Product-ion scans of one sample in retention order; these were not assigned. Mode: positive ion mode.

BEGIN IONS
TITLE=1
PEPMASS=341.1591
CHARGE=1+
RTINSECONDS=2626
54.9180 18
68.9840 7
71.0650 17
73.0741 87
74.9600 6
81.0520 12
83.0470 6
85.0800 11
91.0881 96
95.1151 9
97.0910 8
98.9980 100
109.0690 9
119.0140 9
122.9810 4
159.0610 8
173.1070 8
186.9890 5
191.1550 4
298.8851 7
324.9180 21
325.3110 12
END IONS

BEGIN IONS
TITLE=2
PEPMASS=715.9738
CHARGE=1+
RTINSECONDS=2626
356.6811 18
357.0630 16
384.7540 81
399.7280 24
400.9000 12
426.8020 100
441.7490 33
467.7401 16
468.8051 69
472.7440 14
479.7021 13
483.7910 24
510.8800 85
514.9230 38
515.8351 11
536.8231 9
542.8760 35
563.8750 10
564.8760 11
578.9540 55
591.8550 21
605.9351 32
END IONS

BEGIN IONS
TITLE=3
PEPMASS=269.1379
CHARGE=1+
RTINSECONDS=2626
42.9661 4
54.9490 27
55.9090 6
56.9970 27
66.9381 4
68.9850 4
71.0320 12
81.0600 5
83.0750 5
85.0300 7
95.0300 8
97.0450 5
99.0580 100
100.0210 38
109.0171 5
135.1150 4
158.0691 19
167.9560 6
195.1351 4
199.1690 5
210.1720 5
252.2640 7
END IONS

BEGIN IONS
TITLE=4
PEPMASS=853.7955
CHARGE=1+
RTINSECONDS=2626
81.0131 16
83.0170 10
123.0431 7
165.1130 7
184.0420 46
185.0050 6
240.1070 12
359.4380 6
366.1761 7
551.3780 11
552.4590 32
553.4110 52
554.5620 58
567.1230 6
578.4650 49
578.9711 13
579.6321 100
580.6381 94
581.6091 6
582.5390 11
674.0851 7
765.5780 6
END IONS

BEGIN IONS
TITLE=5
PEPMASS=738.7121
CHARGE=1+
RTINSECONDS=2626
184.0661 100
185.0791 18
END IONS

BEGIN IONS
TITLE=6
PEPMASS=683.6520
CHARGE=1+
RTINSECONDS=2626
192.0130 32
210.0780 30
271.0390 100
314.8690 36
316.1721 27
332.0621 74
338.9950 35
350.4010 27
358.8610 27
382.2660 31
399.1120 41
425.1030 27
431.8040 32
440.3220 43
458.9120 38
479.3380 33
501.5070 59
518.3290 27
547.9741 34
551.8810 40
585.5050 32
665.6690 31
END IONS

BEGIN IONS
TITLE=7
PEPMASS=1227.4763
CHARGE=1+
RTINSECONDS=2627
356.7160 15
384.8350 7
411.7690 8
425.8490 8
426.7341 14
453.9720 11
454.5520 10
468.7200 10
469.7851 9
496.7200 32
510.9800 16
511.5081 15
511.9680 20
525.6541 10
526.0950 11
538.9280 36
578.8940 7
619.8751 27
620.9041 100
632.9421 8
675.1370 7
749.1350 10
END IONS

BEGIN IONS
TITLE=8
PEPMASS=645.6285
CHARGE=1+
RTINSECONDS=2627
80.9581 12
85.0330 7
97.0640 10
109.1111 13
122.0950 9
135.1240 14
137.1270 9
148.1821 12
149.0920 16
161.0930 22
161.9251 10
177.1680 8
244.2460 9
245.2411 8
257.2511 8
258.1600 7
261.2591 9
287.2550 9
369.3501 29
370.4380 83
371.3800 100
372.2591 62
END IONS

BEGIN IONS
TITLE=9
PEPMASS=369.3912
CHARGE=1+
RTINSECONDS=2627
57.9500 12
70.9830 9
71.9740 10
83.0420 20
94.0070 13
105.8900 11
112.0570 16
121.8530 33
123.8750 40
133.8680 34
135.8440 100
END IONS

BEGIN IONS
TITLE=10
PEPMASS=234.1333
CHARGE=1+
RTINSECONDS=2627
54.9460 4
57.0080 100
67.0171 9
69.0440 7
81.0401 20
95.0561 18
109.0930 16
123.1190 15
146.9900 4
179.1241 97
217.1290 5
END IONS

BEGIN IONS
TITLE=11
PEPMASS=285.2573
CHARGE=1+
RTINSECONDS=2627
56.9930 100
69.1020 54
84.9461 68
95.0540 45
102.1261 28
109.0900 53
111.0830 35
119.0480 26
125.1510 39
132.9940 25
143.0361 28
144.0131 27
144.9760 46
159.0090 25
162.1110 26
173.0220 30
174.9990 26
176.0740 50
216.1531 33
226.1900 28
244.1270 26
269.9601 26
END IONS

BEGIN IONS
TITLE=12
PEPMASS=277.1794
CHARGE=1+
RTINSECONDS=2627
56.9860 89
58.0381 31
59.9050 26
94.9711 28
123.1130 30
158.1071 36
162.1160 21
165.9310 29
170.9480 24
174.0101 21
174.9510 25
178.1651 28
180.0130 28
190.0490 23
193.9950 36
203.0711 28
204.1261 31
217.9671 32
222.1051 81
236.2421 100
259.7591 30
260.9890 25
END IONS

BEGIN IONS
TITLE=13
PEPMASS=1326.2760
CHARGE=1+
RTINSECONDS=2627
161.0771 8
305.2371 48
305.6660 7
306.2290 4
369.3621 11
673.6060 76
674.6400 100
812.7340 4
END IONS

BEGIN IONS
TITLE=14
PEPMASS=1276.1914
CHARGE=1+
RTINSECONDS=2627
119.0660 12
206.2580 15
239.0390 25
287.1130 17
339.1110 13
356.3430 9
358.2790 9
369.3501 100
369.7550 12
370.3300 28
371.4310 19
387.9170 10
482.8921 13
509.7950 24
510.2720 16
524.3710 12
527.5671 22
547.9970 13
693.4510 10
772.2321 15
785.2150 12
825.9670 11
END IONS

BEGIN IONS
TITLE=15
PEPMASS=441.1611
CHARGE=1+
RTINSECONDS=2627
59.0230 4
85.1131 4
99.0260 100
158.8300 5
159.1510 9
351.9940 16
352.3080 12
356.8130 15
357.1220 5
370.7371 6
381.2740 12
385.1300 6
398.8200 4
END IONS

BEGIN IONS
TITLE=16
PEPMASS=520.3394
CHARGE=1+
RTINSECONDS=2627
104.0390 55
159.0160 7
160.0791 4
184.0811 100
264.0951 5
300.0270 5
383.1711 5
502.2720 9
502.6870 7
520.3361 54
END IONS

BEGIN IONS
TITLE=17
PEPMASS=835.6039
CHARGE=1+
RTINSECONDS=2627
184.0840 100
184.9610 16
652.5961 14
776.5920 15
END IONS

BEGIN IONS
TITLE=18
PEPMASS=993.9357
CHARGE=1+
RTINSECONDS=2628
81.0851 44
95.1240 42
107.0490 22
119.0100 16
123.0010 17
135.0921 21
159.0470 22
165.1520 16
173.0720 20
189.1491 22
215.0721 33
257.1241 18
301.3440 18
355.4060 20
367.3630 55
369.1911 55
369.6540 27
381.3560 21
407.4500 19
449.5160 46
737.5961 100
738.0600 18
END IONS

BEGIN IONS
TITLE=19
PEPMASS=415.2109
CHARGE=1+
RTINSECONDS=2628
71.0690 7
73.0370 6
87.9261 6
91.1250 8
102.1070 10
119.0980 100
120.0240 69
129.0290 7
202.0440 4
216.1101 4
255.1880 5
345.8391 11
398.2931 7
END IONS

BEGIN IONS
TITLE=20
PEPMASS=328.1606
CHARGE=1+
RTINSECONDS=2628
56.9260 10
70.9670 6
72.9620 8
81.0700 5
83.0760 5
91.0291 7
95.0440 6
98.9970 25
122.1340 4
152.9281 5
221.1250 95
225.0920 37
227.0390 5
234.1570 9
238.2200 5
239.0560 100
END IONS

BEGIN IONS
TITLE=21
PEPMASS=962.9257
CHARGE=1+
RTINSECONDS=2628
83.0351 16
124.0271 19
161.0690 13
179.9900 13
191.0141 24
248.0780 14
312.3590 25
312.9870 16
321.2780 15
338.4050 100
369.3401 62
370.3210 44
442.3680 10
494.0170 14
525.2970 16
617.3820 14
658.7601 13
670.7650 10
733.8290 11
913.7170 10
945.9580 11
946.7820 11
END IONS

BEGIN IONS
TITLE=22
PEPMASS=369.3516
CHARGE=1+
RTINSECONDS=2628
57.0181 32
73.0451 29
81.0970 40
83.1021 36
91.0841 27
101.0930 37
110.1171 40
111.0851 91
122.1340 25
123.1411 25
129.1400 92
135.0960 55
136.1221 56
147.0891 100
148.0910 97
149.1270 60
150.1770 37
161.1411 55
162.1051 84
163.1360 37
176.1530 35
284.9960 39
END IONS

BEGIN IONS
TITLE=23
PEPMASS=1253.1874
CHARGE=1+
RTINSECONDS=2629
122.1140 11
123.0730 14
184.1001 13
401.1880 9
426.6730 14
483.7601 13
505.1200 8
511.8611 11
538.6790 16
539.0410 17
578.8381 25
618.5160 8
619.4290 20
619.8620 18
620.9090 100
621.8301 15
644.8560 8
659.1860 8
701.0861 10
1003.2760 8
1045.3320 9
1217.6080 10
END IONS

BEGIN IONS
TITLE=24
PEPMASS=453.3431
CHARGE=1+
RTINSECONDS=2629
57.0170 7
66.9651 6
71.0290 7
95.0120 20
96.9650 10
99.0590 8
100.0730 16
123.0620 8
129.0251 7
133.0281 11
149.0740 10
209.1891 19
210.1710 45
226.1741 27
251.0780 8
312.3241 8
326.3811 14
336.1931 15
389.3040 8
389.8320 6
417.2180 10
435.3441 100
END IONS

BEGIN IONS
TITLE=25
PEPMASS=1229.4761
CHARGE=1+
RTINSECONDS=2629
133.1311 13
358.7370 18
384.7610 10
414.7960 17
429.7101 16
470.8020 17
471.7350 11
484.8920 10
496.8590 11
498.8440 35
512.8911 18
513.9170 43
539.8290 12
540.9921 43
550.8720 11
574.8990 10
581.0270 12
620.9940 71
621.8801 80
622.4800 12
622.9260 100
623.4410 18
END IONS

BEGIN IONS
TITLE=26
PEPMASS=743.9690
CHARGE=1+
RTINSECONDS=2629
184.0300 100
284.9231 9
356.1890 8
413.8740 15
428.7220 24
454.8331 8
455.8560 36
470.6891 10
497.8741 38
511.7900 10
512.7610 28
513.0770 11
526.8990 13
538.9250 13
539.5701 10
539.9951 41
579.9351 11
603.6980 9
621.7390 36
622.1011 24
661.1801 11
702.7820 14
END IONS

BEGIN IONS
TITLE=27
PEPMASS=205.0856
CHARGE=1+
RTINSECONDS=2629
57.0600 33
87.0321 15
87.9100 20
92.8830 39
94.0040 20
97.0251 16
102.0320 16
114.9201 32
120.9680 28
122.0021 62
123.1320 20
124.1421 26
133.9840 24
134.9601 22
135.9540 20
146.0070 21
149.0470 38
149.9850 100
159.9380 37
164.0070 21
177.9000 48
187.9140 33
END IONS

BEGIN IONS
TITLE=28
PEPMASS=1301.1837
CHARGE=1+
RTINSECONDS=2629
121.0811 9
125.0410 8
147.0060 7
176.0391 7
219.0410 5
233.2580 5
243.0730 7
247.1561 10
258.0110 6
358.9010 10
369.4230 100
370.4330 15
511.3660 9
570.7670 6
649.6931 5
674.6390 48
675.7240 47
676.5150 11
676.9580 9
700.7920 10
849.2550 13
858.9720 14
END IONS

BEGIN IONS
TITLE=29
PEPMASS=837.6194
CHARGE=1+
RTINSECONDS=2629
86.0840 5
184.0661 100
185.0830 12
538.4470 9
564.6351 7
566.4180 4
654.6100 12
778.6591 11
END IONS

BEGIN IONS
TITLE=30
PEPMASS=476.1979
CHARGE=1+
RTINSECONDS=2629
81.0091 50
88.0491 60
142.0141 100
167.1301 40
202.1210 42
221.0300 39
222.9630 86
226.0271 51
226.8851 70
228.0301 55
239.0271 47
240.1480 47
241.0840 59
242.0150 36
285.0840 42
296.1190 56
298.2040 97
298.9321 36
299.9460 44
302.0280 80
356.0090 76
372.0700 87
END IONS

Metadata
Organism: Homo sapiens
Acquired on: Orbitrap Eclipse
Material: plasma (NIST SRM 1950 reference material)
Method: MS/MS in quadrupole linear ion trap
Project: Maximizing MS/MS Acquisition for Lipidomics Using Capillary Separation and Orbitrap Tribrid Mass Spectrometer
